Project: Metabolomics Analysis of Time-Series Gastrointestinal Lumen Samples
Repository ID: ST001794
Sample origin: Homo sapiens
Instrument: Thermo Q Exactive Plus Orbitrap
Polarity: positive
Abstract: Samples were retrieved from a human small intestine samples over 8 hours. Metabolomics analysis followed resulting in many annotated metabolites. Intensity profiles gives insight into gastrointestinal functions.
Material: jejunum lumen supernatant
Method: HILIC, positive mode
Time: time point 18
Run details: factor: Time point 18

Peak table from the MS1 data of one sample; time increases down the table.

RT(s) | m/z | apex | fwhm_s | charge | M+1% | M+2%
474 | 115.1233 | 1.6e6 | 5 | - | - | -
474 | 214.0306 | 4.4e5 | 3 | - | - | -
475 | 144.1023 | 8.1e5 | 3 | - | - | -
475 | 205.0687 | 3.7e5 | 8 | - | - | -
475 | 349.1115 | 3.7e5 | 4 | - | - | -
475 | 219.1345 | 3.6e5 | 4 | - | - | -
475 | 165.1407 | 2.7e5 | 3 | - | - | -
475 | 165.0919 | 2.0e5 | 3 | - | - | -
475 | 100.1123 | 8.0e5 | 18 | - | - | -
475 | 262.1294 | 2.6e5 | 2 | - | - | -
476 | 233.0639 | 3.0e5 | 5 | - | - | -
477 | 88.0759 | 2.3e6 | 5 | 1 | 7 | -
478 | 116.1073 | 2.4e6 | 13 | - | - | -
478 | 115.1233 | 2.1e6 | 3 | - | - | -
478 | 167.1547 | 1.0e6 | 92 | - | - | -
478 | 281.0755 | 3.9e5 | 3 | - | - | -
478 | 428.2516 | 3.1e5 | 2 | - | - | -
478 | 303.0569 | 2.1e5 | 3 | - | - | -
478 | 145.1703 | 1.4e6 | 23 | - | - | -
478 | 263.0747 | 2.1e5 | 7 | - | - | -
479 | 141.0007 | 2.2e6 | 14 | - | - | -
479 | 496.9856 | 3.2e5 | 2 | - | - | -
479 | 102.1280 | 2.2e6 | 12 | - | - | -
479 | 428.9979 | 3.8e5 | 3 | - | - | -
479 | 293.0228 | 3.2e5 | 4 | - | - | -
479 | 261.1451 | 2.9e5 | 3 | - | - | -
479 | 172.9802 | 2.1e5 | 1 | - | - | -
479 | 334.1983 | 2.1e5 | 3 | - | - | -
479 | 182.1658 | 2.1e6 | 20 | - | - | -
479 | 141.0662 | 1.9e6 | 2 | 1 | 8 | -
479 | 271.0408 | 1.3e6 | 4 | 1 | 9 | -
479 | 225.0352 | 1.2e6 | 4 | 1 | 5 | -
479 | 104.9926 | 3.8e5 | 3 | - | - | -
479 | 244.0800 | 3.3e5 | 3 | - | - | -
479 | 361.0105 | 2.7e5 | 2 | - | - | -
479 | 405.0991 | 2.2e5 | 2 | - | - | -
479 | 321.1167 | 2.0e5 | 3 | - | - | -
480 | 72.0810 | 2.0e6 | 8 | 1 | 6 | -
480 | 219.0271 | 1.5e6 | 3 | - | - | -
480 | 117.1389 | 1.1e6 | 16 | - | - | -
480 | 198.0978 | 6.0e5 | 3 | - | - | -
480 | 146.0816 | 2.9e5 | 3 | - | - | -
480 | 670.2941 | 2.7e5 | 2 | 2 | 109 | -
480 | 95.7772 | 2.0e5 | 2 | - | - | -
480 | 118.0654 | 2.2e6 | 7 | 1 | 13 | -
480 | 141.1390 | 1.8e6 | 34 | - | - | -
480 | 100.1123 | 9.9e5 | 6 | - | - | -
480 | 143.1547 | 6.7e5 | 34 | - | - | -
480 | 140.0686 | 6.3e5 | 15 | - | - | -
480 | 98.0967 | 5.4e5 | 35 | - | - | -
480 | 335.0958 | 3.9e5 | 3 | - | - | -
480 | 488.2518 | 3.5e5 | 7 | 1 | 28 | -
480 | 235.1060 | 2.9e5 | 4 | - | - | -
480 | 349.1114 | 2.7e5 | 3 | - | - | -
480 | 163.0605 | 2.5e5 | 3 | - | - | -
480 | 243.0959 | 2.1e5 | 3 | - | - | -
480 | 146.1737 | 2.0e5 | 4 | - | - | -
480 | 437.1517 | 2.0e5 | 2 | - | - | -
480 | 261.0120 | 1.8e5 | 2 | - | - | -
481 | 134.1179 | 9.5e5 | 48 | - | - | -
481 | 96.0810 | 6.2e5 | 41 | - | - | -
481 | 183.1690 | 3.1e5 | 12 | - | - | -
481 | 77.0388 | 1.6e6 | 38 | - | - | -
481 | 95.0494 | 5.0e5 | 80 | - | - | -
481 | 219.1344 | 3.7e5 | 3 | - | - | -
481 | 169.1704 | 3.6e5 | 76 | - | - | -
482 | 214.0339 | 5.7e5 | 11 | 1 | 7 | -
482 | 117.1106 | 2.1e5 | 17 | - | - | -
482 | 142.1424 | 1.7e5 | 14 | - | - | -
482 | 145.1703 | 1.4e6 | 7 | - | - | -
482 | 406.1329 | 1.0e6 | 3 | 1 | 14 | -
482 | 143.1547 | 6.3e5 | 41 | - | - | -
482 | 114.1110 | 5.1e5 | 32 | - | - | -
482 | 101.0793 | 5.1e5 | 149 | - | - | -
482 | 290.1719 | 3.5e5 | 3 | - | - | -
482 | 212.2127 | 2.8e5 | 17 | - | - | -
482 | 97.0763 | 2.5e5 | 21 | - | - | -
482 | 122.0815 | 2.0e5 | 4 | - | - | -
483 | 118.0654 | 2.2e6 | 5 | - | - | -
483 | 187.1082 | 9.3e5 | 2 | 1 | 9 | -
483 | 261.1452 | 4.2e5 | 3 | - | - | -
483 | 75.0936 | 2.7e5 | 40 | - | - | -
483 | 157.1340 | 3.3e5 | 25 | - | - | -
483 | 158.9646 | 1.8e5 | 9 | - | - | -
484 | 294.1457 | 2.6e5 | 3 | - | - | -
484 | 431.3854 | 1.9e5 | 13 | - | - | -
484 | 118.0865 | 2.1e6 | 7 | - | - | -
484 | 90.9769 | 4.3e5 | 10 | - | - | -
485 | 210.1972 | 1.8e6 | 17 | 1 | 14 | -
485 | 259.1483 | 1.6e6 | 66 | - | - | -
485 | 214.1481 | 5.9e5 | 19 | 1 | 10 | -
485 | 144.1387 | 3.2e5 | 28 | - | - | -
485 | 326.1331 | 2.1e5 | 2 | - | - | -
485 | 216.9233 | 1.8e5 | 5 | - | - | -
485 | 184.1814 | 2.0e6 | 26 | - | - | -
485 | 114.0917 | 1.6e6 | 15 | - | - | -
485 | 304.1511 | 6.4e5 | 2 | 1 | 15 | -
485 | 175.1082 | 4.6e5 | 4 | - | - | -
486 | 100.1123 | 9.2e5 | 5 | - | - | -
486 | 185.1654 | 3.9e5 | 27 | - | - | -
